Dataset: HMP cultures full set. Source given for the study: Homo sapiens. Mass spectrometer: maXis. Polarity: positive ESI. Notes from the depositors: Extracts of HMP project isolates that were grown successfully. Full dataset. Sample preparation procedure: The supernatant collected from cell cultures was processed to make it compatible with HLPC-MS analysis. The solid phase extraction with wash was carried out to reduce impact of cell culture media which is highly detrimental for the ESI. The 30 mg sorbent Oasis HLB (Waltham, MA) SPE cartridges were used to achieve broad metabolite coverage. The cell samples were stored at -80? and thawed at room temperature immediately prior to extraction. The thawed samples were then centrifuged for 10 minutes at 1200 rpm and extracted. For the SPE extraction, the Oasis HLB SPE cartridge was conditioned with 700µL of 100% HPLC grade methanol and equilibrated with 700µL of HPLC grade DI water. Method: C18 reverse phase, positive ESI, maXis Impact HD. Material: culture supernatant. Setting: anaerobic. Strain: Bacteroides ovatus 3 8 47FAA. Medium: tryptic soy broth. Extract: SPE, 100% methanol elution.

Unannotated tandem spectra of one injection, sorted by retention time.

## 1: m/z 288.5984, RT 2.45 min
83.0371, 3
86.0719, 28
93.0184, 2
95.0335, 3
110.0402, 100
111.0420, 5
116.0377, 85
117.0407, 4
138.0277, 5
161.0639, 4
178.0841, 23
179.0864, 2
183.0981, 3
206.0723, 3
211.0844, 2
223.0930, 46
224.0954, 5
251.0803, 55
252.0828, 8

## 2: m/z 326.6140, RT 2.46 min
84.0204, 9
86.0721, 52
115.0535, 3
116.0378, 4
128.0710, 4
130.0127, 18
147.0347, 25
169.0865, 29
170.0896, 4
183.0974, 3
185.1129, 45
186.1160, 4
191.0933, 4
197.0736, 16
198.0719, 2
211.0863, 3
213.1001, 24
227.0386, 16
244.0612, 100
245.0638, 12
310.1260, 15
311.1277, 3

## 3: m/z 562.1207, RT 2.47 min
104.0211, 11
130.0467, 8
141.0233, 2
157.0490, 2
175.0546, 6
185.0364, 9
203.0417, 8
229.0855, 100
230.0881, 12
316.0371, 9
334.0426, 2
360.0862, 14
361.0885, 3
562.1207, 4

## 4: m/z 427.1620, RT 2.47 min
86.0702, 16
110.0382, 3
116.0348, 7
120.0443, 4
128.0676, 7
129.0630, 3
136.0361, 3
139.0816, 5
155.0328, 4
167.0655, 3
169.0837, 3
171.0952, 2
183.0934, 2
185.1096, 9
195.0551, 9
197.0683, 2
199.0840, 5
211.0792, 7
213.0616, 4
213.0947, 5
215.0741, 100
216.0765, 10
229.0842, 7
272.0782, 6
310.1204, 3
324.0971, 4
328.1254, 5
427.1588, 5

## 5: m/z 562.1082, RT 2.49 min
86.0692, 4
104.0185, 11
120.0424, 3
130.0438, 6
136.0313, 3
141.0199, 3
175.0506, 6
183.0899, 4
185.0328, 9
203.0372, 7
211.0751, 3
229.0803, 100
230.0830, 13
244.0489, 5
286.0830, 12
316.0302, 8
334.0345, 3
360.0775, 14
361.0808, 3
562.1104, 4

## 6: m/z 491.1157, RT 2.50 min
120.0393, 3
136.0282, 20
213.0504, 2
229.0754, 100
230.0779, 12
235.0628, 10
245.0413, 2
263.0475, 6
344.0632, 5

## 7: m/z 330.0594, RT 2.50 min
84.0149, 16
84.0524, 4
86.0664, 21
102.0200, 8
116.0300, 12
120.0387, 28
121.0427, 4
130.0063, 11
141.0518, 8
143.0685, 41
148.0092, 25
149.0120, 4
169.0372, 15
169.0766, 5
171.0527, 29
185.0980, 10
194.0547, 13
197.0599, 7
213.0871, 5
217.0571, 68
218.0603, 7
227.0214, 10
229.0747, 11
240.0861, 4
245.0293, 100
246.0352, 13
268.0731, 37
316.0569, 8

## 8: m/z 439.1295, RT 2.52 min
86.0641, 19
98.0231, 9
116.0271, 2
120.0360, 4
126.0076, 10
155.0950, 2
183.0820, 32
184.0856, 2
195.0406, 3
211.0662, 58
212.0704, 6
215.0602, 3
229.0704, 60
230.0728, 8
308.0817, 2
326.0872, 100
327.0888, 16
439.1295, 31

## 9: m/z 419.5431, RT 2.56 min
86.0587, 5
116.0196, 3
120.0282, 8
127.0307, 8
133.0027, 7
138.0678, 2
155.0133, 24
156.0153, 3
183.0689, 13
212.9941, 14
217.0386, 22
218.0422, 3
230.0134, 100
231.0154, 9
240.0659, 4
245.0212, 13
252.0246, 10
337.0764, 36
338.0799, 7
365.0588, 30
366.0609, 5
399.0285, 14
400.0320, 3

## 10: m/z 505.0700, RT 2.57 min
86.0565, 7
136.0128, 18
137.0150, 2
229.0491, 100
230.0516, 12
249.0454, 11
277.0266, 4

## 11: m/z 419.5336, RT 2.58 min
86.0559, 11
116.0169, 6
120.0257, 10
127.0274, 9
132.0189, 2
133.0000, 6
138.0654, 2
155.0097, 27
183.0653, 15
184.0645, 3
185.0787, 3
187.9832, 2
212.9894, 16
217.0339, 23
218.0388, 3
230.0076, 100
231.0087, 7
240.0627, 5
245.0164, 12
252.0180, 10
302.0080, 3
337.0693, 31
338.0722, 5
342.0225, 3
365.0518, 29
366.0512, 6
399.0207, 13
400.0221, 4

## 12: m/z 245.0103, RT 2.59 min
98.0125, 11
103.0050, 2
120.0227, 57
121.0251, 5
125.0116, 1
130.9870, 2
137.0047, 2
152.9913, 6
153.9995, 40
155.0014, 3
172.0301, 6
217.0292, 8
218.0305, 1
245.0102, 100
